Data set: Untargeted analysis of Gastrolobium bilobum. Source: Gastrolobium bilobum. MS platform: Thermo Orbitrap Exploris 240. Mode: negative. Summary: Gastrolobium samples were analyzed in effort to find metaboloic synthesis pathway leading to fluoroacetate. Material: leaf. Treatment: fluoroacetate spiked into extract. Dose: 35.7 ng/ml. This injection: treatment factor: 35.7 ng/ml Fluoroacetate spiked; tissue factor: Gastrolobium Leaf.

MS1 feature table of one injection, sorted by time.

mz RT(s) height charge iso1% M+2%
78.959 137 1.2e5 - - -
157.872 137 6.7e4 - - -
236.759 137 6.4e4 - - -
646.787 137 5.5e4 - - -
82.972 137 5.3e4 - - -
387.846 137 1.7e5 - - -
460.947 137 1.1e5 - - -
586.854 137 7.4e4 - - -
243.864 137 7.0e4 - - -
668.815 137 5.5e4 - - -
178.940 137 5.1e4 - - -
439.818 137 4.8e4 - - -
178.815 137 4.4e4 - - -
234.761 137 1.1e5 - - -
230.766 137 9.8e4 - - -
542.797 137 8.7e4 - - -
68.996 137 8.6e4 - - -
254.913 137 6.9e4 - - -
235.903 137 6.8e4 - - -
226.801 137 5.8e4 - - -
291.037 137 4.5e4 - - -
444.820 138 2.3e5 - - -
207.015 138 1.2e5 - - -
238.898 138 1.1e5 - - -
200.986 138 8.5e4 - - -
224.803 138 7.3e4 - - -
586.807 138 5.9e4 - - -
346.843 138 1.1e5 - - -
283.903 138 1.1e5 - - -
635.796 138 6.6e4 - - -
744.764 138 5.2e4 - - -
210.962 138 5.8e5 - - -
159.965 138 1.7e5 - - -
564.778 138 8.7e4 - - -
446.820 138 8.2e4 - - -
135.030 138 6.5e4 - - -
695.774 138 6.0e4 - - -
597.798 138 5.5e4 - - -
260.959 138 3.7e5 - - -
216.928 138 3.4e5 - - -
111.009 138 6.4e4 - - -
348.843 138 5.7e4 - - -
662.755 138 5.4e4 - - -
290.036 138 1.5e5 - - -
466.801 138 8.1e4 - - -
198.918 138 7.1e4 - - -
408.881 138 5.6e4 - - -
331.984 138 2.2e5 1 16 -
586.760 139 4.8e4 - - -
267.036 139 4.7e4 - - -
188.942 139 1.9e5 - - -
273.942 139 1.8e5 - - -
115.004 139 1.4e5 - - -
173.009 139 1.4e5 - - -
294.871 139 1.3e5 - - -
391.871 139 8.7e4 - - -
237.062 139 4.9e4 - - -
233.930 139 3.4e5 - - -
325.078 139 2.1e5 - - -
227.937 139 2.0e5 - - -
284.916 139 9.0e4 - - -
133.007 139 7.3e4 - - -
203.937 139 7.3e4 - - -
305.885 139 6.8e4 - - -
175.942 139 6.2e4 - - -
255.055 139 5.0e4 - - -
189.940 139 4.8e4 - - -
362.875 139 3.5e5 - - -
249.942 139 1.3e5 - - -
143.952 139 5.9e4 - - -
296.872 139 5.7e4 - - -
488.784 139 4.6e4 - - -
375.052 139 3.1e5 - - -
305.049 139 1.8e5 - - -
68.996 139 1.0e5 - - -
185.947 139 9.5e4 - - -
368.825 139 6.9e4 - - -
383.120 139 1.5e5 - - -
355.046 139 7.4e4 - - -
252.973 139 6.6e4 - - -
332.869 139 6.0e4 - - -
318.854 139 4.6e4 - - -
363.876 140 8.8e4 - - -
254.052 140 4.0e5 - - -
316.853 140 1.0e5 - - -
245.976 140 4.6e4 - - -
299.919 140 1.3e5 - - -
264.882 140 1.2e5 - - -
248.922 140 1.2e5 - - -
254.015 140 8.3e4 - - -
288.955 140 6.3e4 - - -
376.056 140 6.2e4 - - -
203.020 140 3.2e5 1 9 -
344.979 140 6.0e4 - - -
68.996 140 1.1e5 - - -
149.045 140 5.3e4 - - -
193.060 140 4.7e4 - - -
242.900 141 7.2e4 - - -
227.060 141 6.8e4 - - -
173.104 141 9.6e4 - - -
310.888 141 5.4e4 - - -
258.916 141 1.0e5 - - -
168.989 141 5.3e4 - - -
182.974 141 5.0e4 - - -
266.882 141 8.2e4 - - -
80.002 142 7.7e4 - - -
344.825 142 5.8e4 - - -
198.895 142 1.3e5 - - -
220.962 142 5.6e4 - - -
199.007 142 4.8e4 - - -
410.842 142 6.1e4 - - -
200.890 142 5.5e4 - - -
351.867 142 4.9e4 - - -
488.789 142 1.2e5 - - -
408.846 142 1.1e5 - - -
346.825 142 6.5e4 - - -
486.790 142 6.4e4 - - -
325.185 142 5.5e4 - - -
492.782 142 5.1e4 - - -
388.842 142 4.8e4 - - -
340.860 142 5.6e5 - - -
342.855 142 4.7e5 1 7 27
148.919 142 4.0e5 - - -
338.859 142 2.7e5 - - -
148.939 142 2.6e5 - - -
102.934 142 2.2e5 - - -
235.926 142 2.1e5 - - -
130.940 142 1.3e5 - - -
490.785 142 8.6e4 - - -
285.909 142 6.0e4 - - -
132.935 142 6.0e4 - - -
150.916 142 5.7e4 - - -
359.845 142 4.7e4 - - -
187.889 142 4.4e4 - - -
150.934 142 1.2e5 - - -
104.929 142 9.2e4 - - -
348.821 142 8.8e4 - - -
100.905 142 6.9e4 - - -
262.912 142 5.4e4 - - -
311.169 142 5.0e4 - - -
196.922 143 9.5e4 - - -
209.919 143 8.7e4 - - -
357.850 143 6.3e4 - - -
162.893 143 4.5e4 - - -
260.916 143 1.2e5 - - -
100.905 143 6.7e4 - - -
226.909 143 4.4e4 - - -
68.002 143 1.2e5 - - -
193.927 143 5.0e4 - - -
406.847 143 6.3e4 - - -
161.885 144 7.9e4 - - -
334.870 144 4.4e4 - - -
233.936 144 4.4e4 - - -
474.834 144 4.5e4 - - -
146.035 144 6.0e4 - - -
144.894 144 4.7e4 - - -
165.040 144 5.4e4 - - -
183.003 144 4.5e4 - - -
133.014 144 4.6e5 - - -
68.996 144 1.2e5 - - -
242.900 144 5.2e4 - - -
216.928 144 4.5e4 - - -
159.887 144 1.5e5 - - -
100.905 144 7.3e4 - - -
259.022 144 4.9e4 - - -
138.860 145 1.1e5 - - -
164.957 145 1.0e5 - - -
192.060 145 1.4e5 - - -
232.764 145 1.2e5 - - -
194.989 145 4.4e4 - - -
100.905 145 6.8e4 - - -
227.058 145 6.6e4 - - -
210.884 145 9.2e4 - - -
80.975 146 1.1e5 - - -
328.904 146 6.6e4 - - -
157.872 146 4.9e4 - - -
136.863 146 5.7e5 - - -
230.766 146 8.5e4 - - -
332.869 146 8.2e4 - - -
264.882 146 9.1e4 - - -
276.034 146 6.7e4 - - -
182.978 146 1.5e5 - - -
155.874 146 8.9e4 - - -
224.803 146 7.3e4 - - -
259.044 146 6.1e4 - - -
310.887 146 4.8e4 - - -
226.801 146 6.3e4 - - -
108.936 146 7.1e4 - - -
144.894 146 6.7e4 - - -
247.960 146 5.6e4 - - -
196.894 147 1.3e5 - - -
234.761 147 8.1e4 - - -
128.960 147 5.5e4 - - -
326.903 147 1.3e5 - - -
182.973 147 5.1e4 - - -
259.022 147 1.0e5 - - -
100.905 147 7.6e4 - - -
394.891 147 7.2e4 - - -
248.960 147 5.0e4 - - -
189.931 147 1.5e5 - - -
129.976 147 9.5e4 - - -
212.882 147 6.0e4 - - -
258.916 147 2.5e5 - - -
182.980 147 1.4e5 - - -
472.834 147 6.9e4 - - -
242.944 147 6.0e4 - - -
145.942 147 5.9e4 - - -
236.830 147 4.4e4 - - -
100.905 148 6.3e4 - - -
366.985 148 4.7e4 - - -
146.966 148 4.4e5 - - -
320.886 148 7.8e4 - - -
229.009 148 6.1e4 - - -
388.874 148 4.6e4 - - -
333.059 148 5.7e5 1 13 -
410.812 148 5.9e4 - - -
96.020 148 4.7e4 - - -
197.963 148 1.4e5 - - -
228.979 148 7.2e4 - - -
342.825 148 5.6e4 - - -
386.841 148 1.6e5 - - -
340.836 148 7.8e4 - - -
404.846 148 7.7e4 - - -
349.867 149 8.9e4 - - -
336.859 149 4.8e5 1 12 -
68.996 149 1.3e5 - - -
153.900 149 7.5e4 - - -
187.889 149 6.4e4 - - -
190.923 149 4.6e4 - - -
172.868 149 2.2e5 - - -
372.896 149 1.0e5 - - -
138.907 149 8.4e4 - - -
335.862 149 5.8e4 - - -
440.884 149 4.9e4 - - -
308.864 149 4.6e4 - - -
326.830 149 1.7e5 - - -
334.863 149 8.0e4 - - -
486.877 149 5.6e4 - - -
294.954 149 5.2e4 - - -
288.937 149 4.5e4 - - -
294.880 149 3.7e5 1 18 41
289.949 149 3.3e5 1 21 23
226.966 149 2.7e5 - - -
182.997 149 1.2e5 - - -
224.909 149 1.1e5 - - -
225.897 149 1.0e5 - - -
239.903 149 7.5e4 - - -
100.905 149 7.4e4 - - -
303.912 149 6.3e4 - - -
207.931 149 5.9e4 - - -
183.003 149 5.0e4 - - -
276.914 149 4.6e4 - - -
235.926 149 3.5e5 - - -
98.907 149 2.3e5 - - -
136.910 149 1.7e5 - - -
130.984 149 1.6e5 - - -
418.889 149 1.5e5 1 36 39
354.891 149 1.4e5 - - -
386.939 149 1.2e5 - - -
302.913 149 9.7e4 - - -
190.888 149 9.5e4 - - -
340.946 149 9.2e4 - - -
450.839 149 8.6e4 - - -
175.969 149 7.5e4 - - -
128.878 149 6.5e4 - - -
162.893 149 6.2e4 - - -
184.890 149 5.7e4 - - -
227.894 149 5.0e4 - - -
205.923 149 4.5e4 - - -
353.849 149 4.5e4 - - -
207.919 149 4.2e5 - - -
170.871 149 3.2e5 - - -
321.899 149 2.5e5 1 21 16
182.897 149 2.4e5 - - -
285.909 149 1.2e5 - - -
206.973 149 1.0e5 - - -
163.929 149 8.6e4 - - -
126.881 149 8.5e4 - - -
188.888 149 5.8e4 - - -
160.893 149 4.9e4 - - -
246.960 149 4.6e4 - - -
89.024 150 5.5e5 - - -
197.890 150 4.0e5 - - -
199.887 150 1.2e5 - - -
144.943 150 6.8e4 - - -
192.890 150 5.2e4 - - -
187.861 150 1.5e5 - - -
68.996 150 9.1e4 - - -
160.842 150 9.0e4 - - -
162.839 150 8.7e4 - - -
189.858 150 8.3e4 - - -
100.905 150 6.9e4 - - -
214.880 150 5.6e4 - - -
310.865 150 9.7e4 - - -
191.932 150 7.5e4 - - -
346.978 150 1.8e5 - - -
218.965 150 1.8e5 - - -
216.909 150 2.0e5 - - -
164.935 150 8.5e4 - - -
294.852 150 8.2e4 - - -
262.902 150 7.8e4 - - -
230.982 150 5.4e5 - - -
232.932 150 3.7e5 - - -
187.942 150 3.6e5 - - -
346.814 150 2.8e5 - - -
289.024 150 2.4e5 - - -
314.864 150 1.8e5 - - -
97.959 150 1.6e5 - - -
237.888 150 1.4e5 - - -
98.964 150 1.2e5 - - -
229.937 150 1.2e5 - - -
314.876 150 9.6e4 - - -
233.930 150 8.5e4 - - -
239.851 150 6.8e4 - - -
314.829 150 2.1e5 - - -
319.828 150 1.7e5 - - -
210.940 150 9.4e4 - - -
204.085 150 6.9e4 - - -
344.979 150 5.8e4 - - -
164.948 150 4.6e4 - - -
320.828 151 4.3e5 - - -
318.827 151 3.1e5 - - -
317.828 151 2.7e5 - - -
322.830 151 1.6e5 - - -
227.060 151 9.7e4 - - -
242.850 151 8.8e4 - - -
240.849 151 8.4e4 - - -
232.923 151 5.5e4 - - -
226.801 151 4.5e4 - - -
220.962 151 7.3e4 - - -
297.985 151 5.5e4 - - -
270.829 151 5.3e4 - - -
200.987 151 4.9e4 - - -
375.052 151 4.5e4 - - -
162.839 151 9.9e4 - - -
264.872 151 9.7e4 - - -
100.905 151 9.6e4 - - -
182.974 151 5.3e4 - - -
342.815 151 6.6e4 - - -
91.000 151 3.9e5 - - -
68.996 151 1.2e5 - - -
189.858 151 1.2e5 - - -
190.888 151 1.0e5 - - -
82.972 151 5.5e4 - - -
79.018 151 4.5e4 - - -
236.830 151 4.5e4 - - -
321.899 151 4.5e4 - - -
304.909 152 3.0e5 1 20 20
187.861 152 1.8e5 - - -
226.966 152 8.6e4 - - -
338.859 152 5.3e4 - - -
224.909 152 1.4e5 - - -
349.867 152 5.0e4 - - -
157.872 152 4.5e4 - - -
272.959 152 7.1e4 - - -
336.859 152 5.3e5 - - -
207.919 152 4.1e5 - - -
68.996 152 1.3e5 - - -
163.929 152 8.7e4 - - -
227.055 152 7.3e4 - - -
240.871 152 4.8e4 - - -
354.891 152 4.7e4 - - -
182.978 152 1.8e5 - - -
100.905 152 9.0e4 - - -
294.880 152 6.2e4 - - -
434.867 153 4.5e4 - - -
196.894 153 6.4e4 - - -
182.975 153 5.8e4 - - -
110.934 153 4.6e4 - - -
191.932 153 8.5e4 - - -
232.764 153 8.3e4 - - -
194.924 153 5.1e4 - - -
102.949 153 1.7e5 - - -
100.905 153 8.3e4 - - -
214.880 153 8.1e4 - - -
230.766 153 5.1e4 - - -
386.841 153 1.8e5 - - -
326.903 153 8.7e4 - - -
234.761 153 7.3e4 - - -
472.834 153 6.8e4 - - -
224.803 153 6.1e4 - - -
340.836 153 5.9e4 - - -
404.846 154 7.3e4 - - -
194.989 154 4.5e4 - - -
482.789 154 4.6e4 - - -
183.002 154 6.4e4 - - -
102.902 154 5.3e4 - - -
326.852 154 4.7e4 - - -
328.827 154 9.1e4 - - -
288.936 155 1.1e5 - - -
108.936 155 7.0e4 - - -
188.888 155 5.3e4 - - -
189.889 155 4.9e4 - - -
353.849 155 5.6e4 - - -
321.899 155 4.7e4 - - -
168.875 155 4.6e4 - - -
212.882 155 4.6e4 - - -
326.830 155 1.9e5 - - -
100.905 155 1.2e5 - - -
227.059 155 7.1e4 - - -
